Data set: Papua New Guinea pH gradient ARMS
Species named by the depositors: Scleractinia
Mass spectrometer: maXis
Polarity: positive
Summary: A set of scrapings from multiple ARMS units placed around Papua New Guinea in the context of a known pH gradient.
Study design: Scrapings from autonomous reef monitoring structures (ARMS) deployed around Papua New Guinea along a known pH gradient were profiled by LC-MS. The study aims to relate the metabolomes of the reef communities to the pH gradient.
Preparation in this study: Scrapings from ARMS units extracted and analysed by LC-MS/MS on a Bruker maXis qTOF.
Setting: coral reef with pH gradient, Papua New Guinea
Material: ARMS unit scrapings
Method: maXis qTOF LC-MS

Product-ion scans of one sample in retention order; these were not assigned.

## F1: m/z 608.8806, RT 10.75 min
#mz	Relative
200.9527	776
226.9549	826
249.1509	190
265.9637	556
268.9446	213
270.9774	256
336.9277	999
337.9390	210
348.9984	216
404.9135	543
430.9006	256
430.9295	303
431.3820	186
472.9022	420

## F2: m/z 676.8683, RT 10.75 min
#mz	Relative
129.9888	194
158.9642	999
200.9545	255
226.9528	599
270.9719	573
294.9434	188
336.9254	539
362.9222	321
382.0230	174
401.9383	255
404.9134	733
430.9126	455
470.9277	177
651.8843	185

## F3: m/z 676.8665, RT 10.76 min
#mz	Relative
158.9644	196
226.9503	700
265.9612	280
268.9651	177
270.9854	202
336.9278	999
339.9351	218
362.9305	420
378.9225	171
404.9175	816
430.9109	265
431.9249	190
472.9055	249
498.8898	199

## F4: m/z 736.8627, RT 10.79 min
#mz	Relative
158.9655	166
226.9525	999
227.0809	163
291.1501	160
362.9243	566
392.0894	175
401.9374	163
430.9189	678
470.9217	160
498.9071	177
505.8545	177
566.8940	290
634.8757	214
702.8759	222

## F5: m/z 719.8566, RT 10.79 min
#mz	Relative
200.9485	153
226.9513	999
228.9652	110
242.9245	178
243.9381	147
268.9570	110
329.2432	147
362.9268	317
378.9352	210
396.3173	133
404.9092	112
446.8902	125
469.9289	112
470.9044	118

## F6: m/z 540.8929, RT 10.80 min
#mz	Relative
129.9857	181
158.9627	224
174.9412	128
197.9776	174
200.9510	999
226.9524	270
243.9421	275
265.9654	169
266.9828	121
278.1401	123
312.1485	140
345.9749	128
407.1669	121
496.3078	169

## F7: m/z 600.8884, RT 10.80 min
#mz	Relative
129.9843	130
158.9637	367
174.9333	139
175.9561	128
200.9503	128
226.9511	999
227.9505	128
259.9570	132
289.1501	124
362.9249	397
430.9045	169
431.9199	169
434.8898	137
583.3372	135

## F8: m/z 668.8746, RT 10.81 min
#mz	Relative
158.9655	329
226.9508	999
242.9291	114
294.9399	112
362.9250	347
364.9325	134
396.9037	160
397.1202	136
430.9138	638
498.8991	138
564.8363	114
567.9060	142
634.8876	128
638.8309	98

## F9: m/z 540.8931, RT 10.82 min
#mz	Relative
129.9888	179
134.0015	170
134.0222	161
135.0039	419
158.9615	149
200.9526	999
201.9550	185
222.9819	176
226.9582	337
246.8956	164
265.9625	161
299.0644	161
306.9384	164
525.2297	170

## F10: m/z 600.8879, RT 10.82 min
#mz	Relative
158.9660	178
200.9489	86
216.9255	90
226.9522	999
243.9307	90
294.9378	113
336.9299	93
362.9257	405
430.9150	349
431.9156	144
465.2810	93
566.8845	227
568.3940	100
599.3464	97

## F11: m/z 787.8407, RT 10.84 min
#mz	Relative
129.9839	193
158.9597	344
226.9526	999
265.9584	240
294.9409	266
336.9285	206
362.9374	404
378.9015	193
379.9099	243
446.8978	240
447.9050	224
472.9071	177
731.4979	300
732.4965	206

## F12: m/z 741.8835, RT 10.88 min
#mz	Relative
129.9858	190
158.9630	284
200.9522	337
226.9524	634
227.9570	400
265.9636	490
268.9424	203
336.9286	999
362.9243	375
401.9445	240
402.9445	244
404.9099	290
430.9088	228
472.8968	225

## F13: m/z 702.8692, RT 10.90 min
#mz	Relative
129.9888	30
158.9642	83
226.9521	999
226.9926	33
227.9550	46
228.9546	41
294.9375	83
362.9253	365
363.9257	37
430.9099	112
498.8949	32
524.8464	32
700.6141	36

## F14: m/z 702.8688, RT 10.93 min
#mz	Relative
158.9634	149
226.9511	999
227.9560	99
276.9751	34
294.9380	179
362.9264	354
430.9077	102
498.9079	38
566.8845	31
588.9814	31

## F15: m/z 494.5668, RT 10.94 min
#mz	Relative
135.0072	65
158.9601	155
181.0791	72
216.9220	64
226.9522	136
237.1088	59
260.1130	60
270.3120	63
271.3109	55
271.9012	65
281.1273	59
325.2097	65
426.3276	53
494.5623	999

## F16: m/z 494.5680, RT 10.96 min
#mz	Relative
174.9504	85
192.9845	66
226.9432	77
235.1265	85
255.1261	77
270.3079	72
319.2748	74
335.2842	85
360.3442	67
427.1527	110
427.2021	90
435.3065	70
492.2115	69
494.5609	999

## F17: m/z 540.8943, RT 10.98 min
#mz	Relative
129.9838	153
135.0054	169
158.9641	111
175.0400	165
200.9524	999
226.9499	649
265.9626	188
266.9712	127
270.9858	123
311.1520	114
320.8487	114
351.1892	127
477.3795	121
538.6332	111

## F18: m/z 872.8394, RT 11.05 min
#mz	Relative
226.9531	999
227.9633	409
294.9417	285
362.9301	319
370.2104	188
373.2494	194
430.9103	590
498.9023	238
566.8843	271
634.8765	191
696.5959	215
702.8582	271
805.8514	188
838.8520	191

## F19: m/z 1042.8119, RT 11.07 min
#mz	Relative
226.9537	999
227.9635	159
294.9369	205
361.9127	178
362.9232	381
430.9122	629
498.8972	273
506.2575	173
566.8920	435
634.8792	818
702.8666	670
703.8633	230
770.8521	235
770.9100	186

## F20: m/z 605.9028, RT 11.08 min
#mz	Relative
129.9905	309
158.9724	318
174.9517	160
200.9531	623
226.9535	999
262.0501	157
265.9641	236
279.1667	182
306.9385	173
336.9338	200
364.1726	160
366.9275	176
430.9131	197
604.2574	157

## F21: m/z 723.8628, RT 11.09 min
#mz	Relative
226.9520	999
243.9468	142
294.9390	262
298.9136	176
301.0956	167
336.9182	142
352.9137	145
362.9221	220
430.9141	229
474.9403	282
523.2350	151
541.8759	142
686.4476	148
698.8135	184

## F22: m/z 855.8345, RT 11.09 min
#mz	Relative
162.0479	204
226.9505	999
294.9400	384
362.9295	584
379.9052	211
430.9146	445
447.9081	251
472.8958	309
498.9032	279
515.8881	313
566.8857	224
587.5541	221
702.8439	197
790.5948	313

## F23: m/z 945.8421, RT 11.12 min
#mz	Relative
158.9635	355
226.9505	999
242.9268	189
294.9272	176
362.9231	189
430.9133	325
472.8888	441
515.8757	193
537.9114	405
540.8907	272
566.9122	209
605.8893	461
608.8854	289
676.8711	179

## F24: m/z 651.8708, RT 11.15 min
#mz	Relative
129.9913	164
158.9641	279
200.9629	416
226.9510	999
265.9618	226
283.2754	174
310.9862	189
325.2152	146
336.9303	298
337.9307	155
362.9591	149
404.9178	149
430.9133	174
498.8967	186

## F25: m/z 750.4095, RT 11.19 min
#mz	Relative
106.9510	119
158.9643	249
226.9539	202
336.9182	119
380.1707	127
420.8704	160
435.9377	158
598.8533	168
634.9849	140
709.3845	999
710.3909	384
711.3812	858
712.3899	178
745.8385	131

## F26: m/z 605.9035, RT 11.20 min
#mz	Relative
129.9879	384
135.0011	126
158.9616	122
197.9722	116
200.9521	999
226.9528	514
246.1243	114
265.9680	200
303.9027	122
311.9205	118
337.1703	132
374.9388	116
465.2132	138
603.4243	126

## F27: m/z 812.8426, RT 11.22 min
#mz	Relative
150.1182	245
226.9481	999
265.9641	211
270.9803	255
362.9245	282
404.9301	198
430.9150	292
472.9067	208
537.8917	416
540.8905	339
566.8835	221
608.8868	258
610.8975	201
676.8495	261

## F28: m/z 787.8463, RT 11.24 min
#mz	Relative
158.9642	370
226.9519	999
227.9581	197
243.9431	352
336.9335	155
362.9265	323
379.9165	373
402.9337	160
430.9216	197
472.9109	153
498.9025	251
537.9233	158
566.8748	220
729.4606	158

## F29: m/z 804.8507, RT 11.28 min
#mz	Relative
158.9670	297
159.9714	125
226.9529	999
227.9568	113
234.8347	139
294.9393	176
362.9256	269
430.9111	516
462.8704	121
498.8998	162
634.8700	259
702.8782	150
719.8543	123
770.8491	139

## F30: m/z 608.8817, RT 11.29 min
#mz	Relative
158.9642	260
200.9518	726
226.9530	442
242.9227	172
265.9625	485
268.9575	183
269.9723	159
336.9278	999
401.9320	223
404.9143	339
430.9053	239
430.9151	212
443.2251	196
472.9032	175

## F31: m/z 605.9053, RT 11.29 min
#mz	Relative
126.0302	202
129.9840	248
158.9630	199
182.8189	222
197.9812	281
200.9514	999
202.9560	189
226.9532	519
264.9341	155
265.9653	992
331.8836	172
336.9236	605
404.9081	172
542.4249	159

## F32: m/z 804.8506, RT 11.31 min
#mz	Relative
147.0415	145
158.9637	280
226.9516	999
294.9322	179
362.9262	434
396.8990	145
430.9151	619
498.8956	216
566.8793	356
634.8845	169
647.8652	135
702.8395	206
745.8356	140
802.6021	142

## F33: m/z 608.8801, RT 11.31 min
#mz	Relative
135.0099	189
136.0733	171
158.9653	232
200.9540	999
226.9534	801
243.9348	256
265.9627	447
336.9262	973
362.9273	209
401.9489	200
404.9169	430
472.8950	215
576.9080	171
606.8761	174

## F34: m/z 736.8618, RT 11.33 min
#mz	Relative
158.9646	225
226.9535	999
227.9584	111
294.9423	135
362.9328	615
401.9411	109
430.9164	423
447.9059	119
498.8291	119
566.8906	168
634.8788	293
636.9107	135
702.8464	222
711.8350	107

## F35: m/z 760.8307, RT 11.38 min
#mz	Relative
158.9643	254
200.9545	262
216.9265	235
226.9524	999
265.9704	272
294.9336	179
336.9439	176
355.0076	208
362.9352	243
420.8783	235
430.9238	238
472.9096	190
474.9503	179
715.4319	163

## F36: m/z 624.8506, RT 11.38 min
#mz	Relative
134.0159	184
158.9657	304
200.9974	204
226.9507	999
255.2944	197
270.9813	194
283.9733	187
354.1158	214
362.9263	237
404.8949	184
430.9318	227
554.3781	184
559.5351	207
622.9680	224

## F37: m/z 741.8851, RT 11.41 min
#mz	Relative
158.9757	112
200.9545	352
218.9305	106
226.9537	999
265.9668	480
336.9304	247
362.9261	143
378.8890	108
394.9065	112
401.9407	231
404.9168	275
430.9182	259
431.9182	169
472.9021	233

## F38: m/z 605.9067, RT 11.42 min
#mz	Relative
129.9848	279
158.9658	353
193.1166	168
200.9537	999
216.9147	194
226.9530	464
243.9473	174
259.0956	185
265.9628	401
266.9603	222
336.0027	176
336.9245	228
339.0483	176
362.9218	211

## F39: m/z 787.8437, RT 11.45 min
#mz	Relative
158.9611	540
226.9505	999
265.9680	284
298.8999	218
310.9127	369
311.9294	587
362.9221	525
431.9118	334
465.2191	315
475.9326	225
498.8126	229
515.8729	276
566.8912	295
731.5016	249

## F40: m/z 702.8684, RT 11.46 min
#mz	Relative
158.9648	147
226.9522	999
227.9576	33
294.9402	166
362.9271	430
363.9287	55
430.9130	284
431.9282	46

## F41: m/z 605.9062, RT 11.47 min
#mz	Relative
90.9770	138
129.9888	189
134.9963	122
162.9381	162
198.9742	133
200.7793	146
200.9528	617
226.9505	452
235.1283	138
265.9621	999
268.9428	186
282.3178	146
379.9296	178
506.5710	149

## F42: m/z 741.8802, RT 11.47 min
#mz	Relative
158.9629	309
200.9530	622
226.9520	999
228.9548	173
265.9649	246
294.9370	167
305.1281	161
336.9250	410
362.9235	297
402.9454	192
403.9407	159
420.8846	159
447.0221	164
472.8949	272

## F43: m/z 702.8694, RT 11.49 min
#mz	Relative
158.9650	153
226.9522	999
227.9591	41
294.9406	122
362.9249	268
430.9138	93
498.9005	55
566.8874	31

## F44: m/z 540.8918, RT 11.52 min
#mz	Relative
129.9854	171
132.9895	86
135.0020	106
139.9638	98
158.9625	248
200.9509	999
226.9508	216
242.9335	95
243.9377	116
265.9557	132
267.0961	84
324.1454	86
504.8558	88
508.2241	104

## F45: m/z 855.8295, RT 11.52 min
#mz	Relative
226.9536	999
294.9447	183
362.9286	459
378.9017	138
379.9172	293
430.9100	557
446.8696	146
469.9299	234
498.9261	149
583.8773	245
605.8568	141
652.9102	144
790.5693	169
853.7338	169

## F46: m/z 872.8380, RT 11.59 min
#mz	Relative
226.9544	999
243.9426	172
362.9249	579
363.9211	172
364.9164	172
430.9034	490
432.9037	172
432.9741	245
537.9153	175
540.9000	208
634.8820	291
667.8638	175
770.8602	199
815.7924	185

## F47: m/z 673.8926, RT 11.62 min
#mz	Relative
133.0087	252
158.9760	277
200.9703	512
226.9744	999
265.9839	809
294.9584	190
311.9589	194
336.9550	487
337.9792	190
362.9664	366
401.9833	301
404.9558	315
434.3823	245
437.9092	211

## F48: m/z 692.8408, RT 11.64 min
#mz	Relative
158.9782	339
200.9781	339
218.9398	210
226.9757	999
268.9733	191
336.9637	302
352.9303	230
362.9685	302
404.9645	361
430.9510	270
472.9366	187
604.4481	289
624.9149	204
690.6859	184

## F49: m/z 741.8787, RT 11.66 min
#mz	Relative
158.9659	398
193.0863	170
226.9518	832
242.9312	164
265.9615	999
268.9453	185
336.9253	367
362.9292	383
401.0997	154
401.9275	211
404.9147	406
430.8996	280
446.9105	154
726.4725	149

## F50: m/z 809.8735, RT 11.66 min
#mz	Relative
150.1307	141
158.9652	149
200.9591	184
226.9543	999
265.9633	430
336.9326	225
355.9383	152
362.9297	417
401.9415	368
422.8712	146
432.9316	141
582.8401	198
651.8399	198
707.8354	144

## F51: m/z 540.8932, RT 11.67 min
#mz	Relative
132.9873	152
134.9991	158
158.9653	273
200.9521	999
209.0833	146
226.9511	138
265.9615	405
335.0858	146
336.9270	531
362.9080	152
379.9212	152
404.9025	164
447.8928	158
539.2845	146

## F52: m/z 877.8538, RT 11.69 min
#mz	Relative
226.9490	999
235.1371	199
265.9702	211
362.9268	381
402.9527	195
430.9242	299
432.9187	410
436.3602	199
469.9211	439
498.8967	286
537.9123	260
540.8848	290
559.8990	199
566.8970	257

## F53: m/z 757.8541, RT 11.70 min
#mz	Relative
197.9707	323
226.9506	999
227.9513	269
352.9017	294
404.8984	281
420.8971	235
430.9142	907
472.8940	281
473.9031	235
491.8720	248
566.8730	235
624.8174	248
707.8221	281
722.9711	260

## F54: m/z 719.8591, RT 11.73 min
#mz	Relative
158.9624	163
226.9509	999
242.9224	146
243.9365	184
326.9049	167
362.9184	208
378.9077	143
379.9032	237
398.2501	153
447.8969	158
469.9230	146
507.3827	141
605.9319	141
651.5344	141

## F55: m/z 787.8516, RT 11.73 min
#mz	Relative
158.9650	134
226.9492	999
228.9544	156
242.9158	159
243.9450	257
255.9692	151
265.9572	154
266.9678	139
362.3454	149
362.9294	207
378.8956	262
379.9201	174
430.9150	240
447.9030	212

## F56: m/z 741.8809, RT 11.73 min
#mz	Relative
120.9674	176
134.9999	281
158.9686	302
176.9752	167
226.9518	999
265.9619	457
336.9246	469
362.9209	399
406.9029	188
423.1682	164
430.9068	261
433.2358	372
472.9041	305
558.8273	173

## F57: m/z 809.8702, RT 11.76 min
#mz	Relative
90.9799	150
135.0980	155
150.1265	567
158.9666	243
198.9575	150
200.9499	251
226.9522	999
265.9590	375
362.9272	313
401.9361	502
404.9137	277
430.9009	347
472.8978	264
498.9724	148

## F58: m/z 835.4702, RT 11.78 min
#mz	Relative
158.9620	151
173.0807	383
200.9484	63
226.9510	569
294.9364	163
362.9257	639
430.9162	999
431.9240	126
498.9050	281
566.8863	79
634.8886	118
702.8441	109
767.4792	466
768.4817	261

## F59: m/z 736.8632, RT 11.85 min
#mz	Relative
158.9666	372
213.8732	167
226.9522	999
264.9153	121
294.9377	210
362.9292	502
430.9128	500
431.9197	105
498.9079	150
499.8965	105
566.8764	201
569.8895	109
601.2180	109
634.8891	140

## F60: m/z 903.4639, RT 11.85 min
#mz	Relative
226.9530	702
294.9406	163
362.9276	302
430.9139	999
431.9177	155
498.9014	491
566.8915	311
567.8942	173
634.8740	263
767.4817	735
768.4875	368
769.4933	329
835.4720	188
835.5142	143

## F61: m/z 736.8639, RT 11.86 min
#mz	Relative
158.9633	119
174.1105	123
226.9515	999
292.9904	125
294.9431	177
333.9473	110
362.9267	284
370.2249	119
430.9138	656
498.9043	208
500.8986	132
531.9103	130
702.8729	132
734.8237	152

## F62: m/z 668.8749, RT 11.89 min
#mz	Relative
158.9638	476
226.9513	999
227.9592	264
294.9343	131
295.9478	140
297.1301	122
362.9265	353
363.9449	122
430.9198	988
432.9312	166
498.9060	175
566.8979	255
634.8847	157
638.8817	120

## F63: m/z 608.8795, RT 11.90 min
#mz	Relative
200.9516	766
226.9492	856
227.9617	188
265.9668	287
268.9388	207
270.9788	284
294.9352	223
336.9256	999
339.0362	185
362.9258	453
401.9262	377
404.9159	431
430.9168	341
515.8901	230

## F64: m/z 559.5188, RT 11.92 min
#mz	Relative
185.1088	72
200.9511	64
216.9243	69
217.1195	65
226.9532	145
230.9333	77
299.9123	56
327.9379	64
366.9063	79
379.2557	77
380.2174	52
393.3167	66
490.0067	63
559.5150	999

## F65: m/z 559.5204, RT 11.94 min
#mz	Relative
109.1170	59
129.9871	59
139.0737	61
158.8894	53
216.9207	66
218.9288	52
226.9527	261
265.9604	59
285.0708	64
361.2592	66
479.0733	58
501.2966	58
518.4896	60
559.5170	999

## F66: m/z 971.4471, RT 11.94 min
#mz	Relative
226.9541	486
362.9268	728
430.9143	999
431.9338	110
498.9076	419
566.8890	312
567.8886	114
634.8787	282
702.8632	152
767.4880	358
835.4819	135
838.8466	117
903.4396	124
904.4742	109

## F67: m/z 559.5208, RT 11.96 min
#mz	Relative
140.9624	51
158.9673	113
200.9494	73
216.9199	52
226.9526	125
230.9278	52
248.9430	70
298.9074	67
353.2025	55
488.9158	79
516.5115	85
518.0686	81
556.4183	57
559.5173	999

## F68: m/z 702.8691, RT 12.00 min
#mz	Relative
158.9639	117
226.9515	999
227.9563	33
294.9381	81
362.9254	190
430.9135	122
498.8968	52

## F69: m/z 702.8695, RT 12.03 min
#mz	Relative
158.9631	130
226.9504	999
227.9535	111
294.9367	110
362.9259	312
363.9300	42
430.9117	91

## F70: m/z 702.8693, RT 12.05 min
#mz	Relative
158.9637	166
226.9506	999
227.9509	48
294.9412	105
362.9242	281
430.9105	201
498.9020	67

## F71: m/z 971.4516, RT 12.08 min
#mz	Relative
158.9638	279
226.9521	888
294.9385	215
362.9220	891
430.9121	999
498.9048	533
566.8819	691
634.8683	239
702.8633	400
767.4691	249
768.4719	294
835.4414	387
836.4480	227
903.4545	395

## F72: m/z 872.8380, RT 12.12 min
#mz	Relative
129.9908	125
226.9524	999
242.9241	136
255.9736	127
270.9608	154
294.9380	138
362.9320	442
430.9169	378
498.8977	165
514.8766	125
566.8927	227
702.8763	197
746.9228	129
770.8331	145

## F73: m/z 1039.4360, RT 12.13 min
#mz	Relative
158.9913	200
226.9512	999
362.9274	296
430.9082	914
498.8942	697
566.8933	864
634.8765	670
702.8432	624
702.8629	240
767.4675	388
770.8558	552
838.8497	217
903.4536	223
904.4516	522

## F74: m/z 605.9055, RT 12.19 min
#mz	Relative
129.9875	251
158.9652	428
200.9525	739
226.9516	999
247.1167	188
250.1418	206
252.9193	174
265.9632	568
267.9712	170
268.9592	203
310.9354	155
336.9283	254
337.1976	176
447.9032	176

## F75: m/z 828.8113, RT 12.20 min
#mz	Relative
226.9477	999
352.8946	238
362.9277	488
420.8896	588
430.9126	324
430.9730	190
488.8630	270
489.8993	196
498.9069	270
540.8785	177
556.8534	218
608.8693	180
712.7354	177
769.4984	177

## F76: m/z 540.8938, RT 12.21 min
#mz	Relative
107.9672	176
129.9849	270
136.0054	214
185.1152	195
200.9542	999
201.9527	173
226.9497	770
262.8639	189
265.9685	176
279.0649	176
362.9178	195
506.3789	173
507.2798	214
539.2892	195

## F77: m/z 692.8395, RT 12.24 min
#mz	Relative
158.9642	311
216.9222	710
217.1329	182
226.9496	999
227.9538	214
284.9579	201
336.9242	336
354.8907	201
362.9211	317
420.8722	198
446.8857	242
473.8958	201
502.8886	217
503.8806	192

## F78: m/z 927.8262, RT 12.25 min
#mz	Relative
158.9585	211
226.9514	999
233.1146	204
430.9170	305
447.9237	211
474.4549	219
554.9220	241
560.5290	200
583.8782	305
608.8747	253
669.8754	234
702.8506	245
788.7123	211
863.7930	207

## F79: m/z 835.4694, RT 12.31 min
#mz	Relative
158.9895	141
218.9567	54
226.9879	672
294.9880	144
362.9826	471
430.9785	999
498.9796	177
566.9727	94
567.9825	101
634.9779	95
702.9718	72
767.5947	301
768.6108	126
769.6041	56

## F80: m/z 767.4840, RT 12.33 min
#mz	Relative
158.9805	154
184.0912	97
226.9768	999
294.9718	228
362.9633	393
422.9343	48
430.9610	499
431.9617	86
437.2499	176
438.2534	52
498.9489	168
566.9531	99
624.9164	41
702.9459	55

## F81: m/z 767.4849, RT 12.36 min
#mz	Relative
158.9629	64
226.9531	999
227.9575	53
294.9385	142
336.9287	44
338.9628	36
362.9276	468
430.9174	323
437.2064	125
438.2088	45
498.8997	36
566.8834	54
634.8654	80
767.4814	378

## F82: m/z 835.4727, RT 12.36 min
#mz	Relative
158.9654	245
226.9526	999
294.9376	185
362.9269	829
430.9138	995
437.2037	106
498.9015	553
552.2412	89
566.8920	293
567.9043	110
634.8782	150
702.8751	130
767.4832	479
768.4905	283

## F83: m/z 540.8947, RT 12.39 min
#mz	Relative
129.9883	169
135.0056	110
158.9635	271
197.9750	112
200.9517	999
201.9589	124
226.9540	342
265.9648	175
268.9459	130
336.9232	159
404.9230	124
430.9199	130
446.8793	106
463.2061	116

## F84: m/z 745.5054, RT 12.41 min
#mz	Relative
158.9633	299
200.9559	714
226.9568	391
265.9655	206
313.2780	413
336.9311	584
393.1726	201
404.9166	223
430.9236	261
433.2341	999
434.2360	418
472.9096	242
710.5240	185
745.5131	717

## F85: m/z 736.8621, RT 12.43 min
#mz	Relative
129.9891	121
200.9545	117
226.9543	999
295.0005	134
310.9933	129
362.9267	592
401.9319	117
430.9140	413
498.9059	259
499.8943	284
566.8875	177
634.8717	225
702.8474	330
702.8842	171

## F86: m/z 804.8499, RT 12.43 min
#mz	Relative
90.9921	192
158.9642	423
226.9517	917
362.9266	417
430.9159	999
498.8967	317
537.3868	207
566.8895	457
567.8922	189
634.8755	222
668.8337	183
702.8665	235
770.8314	180
770.8698	174

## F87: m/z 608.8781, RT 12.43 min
#mz	Relative
129.9898	155
158.9649	302
159.9696	183
198.9592	197
200.9526	999
226.9507	427
227.9538	269
243.9405	219
265.9633	569
271.2896	236
336.9336	255
353.1978	191
378.9137	172
443.2061	169

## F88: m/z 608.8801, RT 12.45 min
#mz	Relative
130.9843	131
200.9551	268
226.9507	450
265.9642	220
333.9534	133
336.9267	999
337.9195	118
338.9288	116
362.9246	118
404.9135	462
446.8845	122
456.9338	116
470.9247	146
576.3916	137

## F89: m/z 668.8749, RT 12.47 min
#mz	Relative
158.9642	517
176.9819	110
226.9510	999
294.9362	135
355.0924	97
362.9258	469
430.9139	492
431.9147	168
498.8998	263
500.9207	140
508.8670	100
508.9299	105
540.8703	107
634.8738	123

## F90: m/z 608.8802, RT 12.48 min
#mz	Relative
129.9876	353
135.0033	164
158.9640	285
159.9643	170
197.9749	229
200.9519	999
226.9521	501
242.9297	175
265.9679	490
336.9329	178
404.9133	154
488.8478	164
605.3734	151
607.3532	156

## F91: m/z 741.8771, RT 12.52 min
#mz	Relative
200.9534	447
226.9543	622
265.9637	662
294.9386	198
298.9996	212
336.9306	999
337.9384	239
362.9307	441
401.9385	192
404.9159	414
420.8956	188
430.9230	451
433.2315	599
653.8867	202
